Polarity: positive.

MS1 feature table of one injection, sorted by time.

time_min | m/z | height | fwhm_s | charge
12.41 | 142.995 | 1.3e1 | 4 | -
12.42 | 144.979 | 1.3e1 | 4 | -
12.44 | 178.991 | 1.5e1 | 4 | -
12.44 | 117.960 | 1.4e1 | 7 | -
12.45 | 139.986 | 7.3e1 | 17 | -
12.46 | 113.964 | 4.3e1 | 28 | -
12.48 | 117.963 | 1.3e1 | 3 | -
12.49 | 140.994 | 3.6e1 | 6 | -
12.49 | 165.984 | 2.1e1 | 4 | -
12.50 | 115.965 | 3.5e1 | 17 | -
12.52 | 522.348 | 6.7e1 | 14 | 1
12.52 | 301.139 | 3.4e1 | 5 | -
12.52 | 178.987 | 1.2e1 | 4 | -
12.52 | 223.985 | 2.2e1 | 12 | -
12.53 | 182.966 | 4.8e1 | 6 | -
12.53 | 140.992 | 2.8e1 | 5 | -
12.53 | 137.963 | 1.7e1 | 10 | -
12.53 | 165.979 | 1.6e1 | 3 | -
12.56 | 142.992 | 1.5e1 | 4 | -
12.57 | 143.958 | 5.9e1 | 17 | -
12.57 | 186.974 | 3.2e1 | 5 | -
12.57 | 140.996 | 3.3e1 | 11 | -
12.57 | 149.021 | 2.7e1 | 7 | -
12.57 | 130.965 | 1.5e1 | 10 | -
12.59 | 110.016 | 3.2e1 | 17 | -
12.59 | 223.989 | 2.7e1 | 13 | -
12.59 | 100.008 | 1.3e1 | 7 | -
12.63 | 158.957 | 4.3e1 | 4 | -
12.64 | 142.994 | 1.3e1 | 4 | -
12.65 | 128.953 | 2.6e1 | 14 | -
12.66 | 241.882 | 2.8e1 | 4 | -
12.67 | 178.993 | 1.3e1 | 3 | -
12.68 | 111.518 | 4.7e1 | 22 | -
12.68 | 223.986 | 2.3e1 | 6 | -
12.68 | 137.966 | 1.5e1 | 6 | -
12.68 | 142.989 | 1.9e1 | 4 | -
12.69 | 139.989 | 6.6e1 | 4 | -
12.69 | 158.960 | 4.6e1 | 20 | -
12.70 | 184.985 | 5.3e1 | 27 | -
12.71 | 186.969 | 4.8e1 | 8 | -
12.71 | 145.953 | 3.2e1 | 20 | -
12.72 | 111.522 | 4.6e1 | 6 | -
12.72 | 101.071 | 1.8e1 | 14 | -
12.73 | 165.987 | 2.1e1 | 5 | -
12.74 | 512.417 | 1.4e1 | 4 | -
12.74 | 108.959 | 1.1e1 | 6 | -
12.75 | 100.010 | 1.8e1 | 9 | -
12.76 | 140.952 | 1.8e1 | 3 | -
12.77 | 139.984 | 6.2e1 | 3 | -
12.78 | 154.964 | 2.9e1 | 6 | -
12.79 | 429.315 | 5.0e1 | 17 | -
12.79 | 184.986 | 5.0e1 | 6 | -
12.79 | 115.964 | 4.2e1 | 29 | -
12.79 | 112.515 | 2.7e1 | 13 | -
12.79 | 182.965 | 5.5e1 | 13 | 1
12.79 | 243.882 | 2.8e1 | 10 | -
12.81 | 223.991 | 2.2e1 | 4 | -
12.82 | 301.148 | 1.2e1 | 4 | -
12.84 | 141.985 | 2.9e1 | 5 | -
12.86 | 137.964 | 2.3e1 | 20 | -
12.86 | 313.893 | 1.2e1 | 6 | -
12.87 | 256.907 | 1.2e1 | 6 | -
12.88 | 385.289 | 4.5e1 | 13 | -
12.89 | 223.984 | 3.4e1 | 4 | -
12.89 | 531.264 | 1.4e1 | 2 | -
12.90 | 223.989 | 2.9e1 | 8 | -
12.90 | 112.517 | 2.7e1 | 7 | -
12.90 | 430.317 | 2.0e1 | 10 | -
12.90 | 117.960 | 1.5e1 | 8 | -
12.91 | 338.271 | 1.4e1 | 4 | -
12.92 | 101.069 | 2.3e1 | 19 | -
12.94 | 112.515 | 2.6e1 | 4 | -
12.95 | 182.962 | 6.1e1 | 7 | -
12.95 | 141.955 | 4.4e1 | 4 | -
12.95 | 140.996 | 3.9e1 | 14 | -
12.96 | 165.990 | 2.7e1 | 4 | -
12.96 | 128.951 | 1.8e1 | 4 | -
12.96 | 101.505 | 1.3e1 | 17 | -
12.98 | 337.267 | 6.0e1 | 8 | -
12.98 | 110.017 | 3.3e1 | 40 | -
12.98 | 531.268 | 3.1e1 | 16 | -
12.98 | 341.274 | 2.8e1 | 4 | -
12.99 | 141.965 | 5.2e1 | 5 | -
12.99 | 113.962 | 3.4e1 | 17 | -
12.99 | 145.953 | 2.4e1 | 3 | -
13.01 | 112.518 | 2.8e1 | 5 | -
13.01 | 101.008 | 1.2e1 | 5 | -
13.01 | 113.966 | 3.6e1 | 5 | -
13.01 | 223.985 | 2.3e1 | 3 | -
13.04 | 245.877 | 1.3e1 | 4 | -
13.06 | 142.990 | 2.0e1 | 7 | -
13.07 | 341.259 | 2.9e1 | 3 | -
13.09 | 158.961 | 4.2e1 | 17 | -
13.11 | 154.965 | 2.4e1 | 5 | -
13.11 | 165.982 | 2.1e1 | 6 | -
13.11 | 128.952 | 1.6e1 | 9 | -
13.12 | 141.983 | 4.4e1 | 4 | -
13.12 | 145.956 | 3.1e1 | 6 | -
13.12 | 256.912 | 1.3e1 | 3 | -
13.13 | 243.887 | 2.5e1 | 5 | -
13.14 | 241.880 | 2.4e1 | 7 | -
13.14 | 565.202 | 1.3e1 | 5 | -
13.15 | 509.288 | 2.4e1 | 5 | -
13.17 | 182.965 | 5.2e1 | 9 | -
13.17 | 156.987 | 1.3e1 | 5 | -
13.18 | 101.505 | 1.3e1 | 2 | -
13.19 | 140.991 | 4.7e1 | 10 | -
13.19 | 223.985 | 3.6e1 | 7 | -
13.19 | 154.969 | 3.2e1 | 2 | -
13.19 | 165.988 | 3.1e1 | 2 | -
13.19 | 531.374 | 1.7e1 | 7 | -
13.20 | 241.888 | 2.5e1 | 3 | -
13.20 | 338.274 | 2.3e1 | 9 | -
13.22 | 111.519 | 5.8e1 | 78 | -
13.22 | 157.083 | 1.3e1 | 7 | -
13.23 | 145.952 | 2.6e1 | 2 | -
13.23 | 526.417 | 1.2e1 | 5 | -
13.24 | 142.986 | 2.9e1 | 2 | -
13.24 | 117.960 | 2.0e1 | 11 | -
13.24 | 101.504 | 1.4e1 | 9 | -
13.25 | 341.270 | 2.0e1 | 5 | -
13.25 | 138.978 | 1.7e1 | 12 | -
13.26 | 243.885 | 3.0e1 | 4 | -
13.28 | 457.233 | 1.5e1 | 6 | -
13.28 | 157.079 | 1.4e1 | 4 | -
13.28 | 113.965 | 2.5e1 | 8 | -
13.28 | 128.948 | 1.3e1 | 8 | -
13.32 | 154.967 | 3.5e1 | 12 | -
13.33 | 113.962 | 3.0e1 | 9 | -
13.33 | 258.897 | 1.2e1 | 4 | -
13.34 | 184.984 | 7.1e1 | 52 | -
13.34 | 223.983 | 3.4e1 | 9 | -
13.34 | 145.956 | 3.0e1 | 5 | -
13.34 | 140.994 | 3.5e1 | 4 | -
13.34 | 284.908 | 1.5e1 | 3 | -
13.34 | 297.231 | 1.2e1 | 4 | -
13.34 | 157.084 | 1.2e1 | 5 | -
13.35 | 144.986 | 1.7e1 | 3 | -
13.36 | 158.966 | 2.4e1 | 4 | -
13.36 | 140.959 | 2.0e1 | 5 | -
13.36 | 125.967 | 1.3e1 | 9 | -
13.37 | 115.963 | 3.0e1 | 8 | -
13.38 | 241.880 | 2.9e1 | 3 | -
13.39 | 141.964 | 6.0e1 | 5 | -
13.39 | 223.991 | 3.7e1 | 4 | -
13.39 | 145.954 | 2.9e1 | 10 | -
13.39 | 143.959 | 6.7e1 | 25 | -
13.39 | 101.008 | 1.1e1 | 4 | -
13.41 | 117.957 | 1.7e1 | 9 | -
13.41 | 245.876 | 1.4e1 | 5 | -
13.42 | 101.507 | 1.3e1 | 11 | -
13.45 | 140.993 | 4.3e1 | 12 | -
13.45 | 141.955 | 2.8e1 | 7 | -
13.45 | 157.086 | 1.4e1 | 5 | -
13.46 | 115.967 | 3.7e1 | 11 | -
13.46 | 243.882 | 3.6e1 | 9 | -
13.46 | 223.983 | 3.4e1 | 4 | -
13.46 | 165.981 | 1.6e1 | 4 | -
13.47 | 117.961 | 1.2e1 | 7 | -
13.48 | 182.963 | 5.3e1 | 19 | -
13.48 | 487.357 | 1.6e1 | 3 | -
13.48 | 417.246 | 1.6e1 | 6 | -
13.50 | 256.915 | 1.7e1 | 7 | -
13.50 | 144.982 | 1.5e1 | 5 | -
13.51 | 337.272 | 3.0e1 | 12 | -
13.52 | 113.014 | 3.5e1 | 59 | -
13.52 | 101.007 | 1.3e1 | 3 | -
13.52 | 128.949 | 1.2e1 | 6 | -
13.54 | 223.988 | 3.3e1 | 8 | -
13.55 | 100.012 | 2.4e1 | 24 | -
13.55 | 101.504 | 1.2e1 | 10 | -
13.56 | 302.971 | 1.7e1 | 4 | -
13.56 | 540.185 | 1.6e1 | 3 | -
13.57 | 115.963 | 3.5e1 | 9 | -
13.57 | 506.252 | 3.1e1 | 5 | -
13.57 | 113.965 | 2.9e1 | 6 | -
13.60 | 113.015 | 3.9e1 | 24 | -
13.60 | 154.972 | 2.7e1 | 3 | -
13.61 | 138.974 | 1.6e1 | 7 | -
13.61 | 186.979 | 3.4e1 | 4 | -
13.62 | 143.961 | 5.9e1 | 4 | -
13.63 | 312.257 | 6.1e1 | 10 | -
13.63 | 578.184 | 2.4e1 | 7 | -
13.63 | 484.270 | 1.3e1 | 3 | -
13.64 | 101.010 | 1.3e1 | 3 | -
13.65 | 539.184 | 5.6e1 | 8 | 1
13.65 | 165.984 | 2.3e1 | 11 | -
13.67 | 143.958 | 6.3e1 | 9 | -
13.68 | 183.959 | 1.4e1 | 7 | -
13.69 | 158.961 | 2.7e1 | 16 | -
13.70 | 270.594 | 1.5e1 | 6 | -
13.72 | 539.178 | 6.3e1 | 3 | -
13.72 | 115.967 | 3.0e1 | 4 | -
13.72 | 447.247 | 7.1e1 | 30 | -
13.72 | 243.880 | 3.9e1 | 5 | -
13.72 | 506.250 | 3.5e1 | 7 | -
13.72 | 156.987 | 1.3e1 | 5 | -
13.73 | 483.269 | 4.4e1 | 17 | -
13.73 | 101.071 | 2.6e1 | 22 | -
13.74 | 184.983 | 7.2e1 | 12 | -
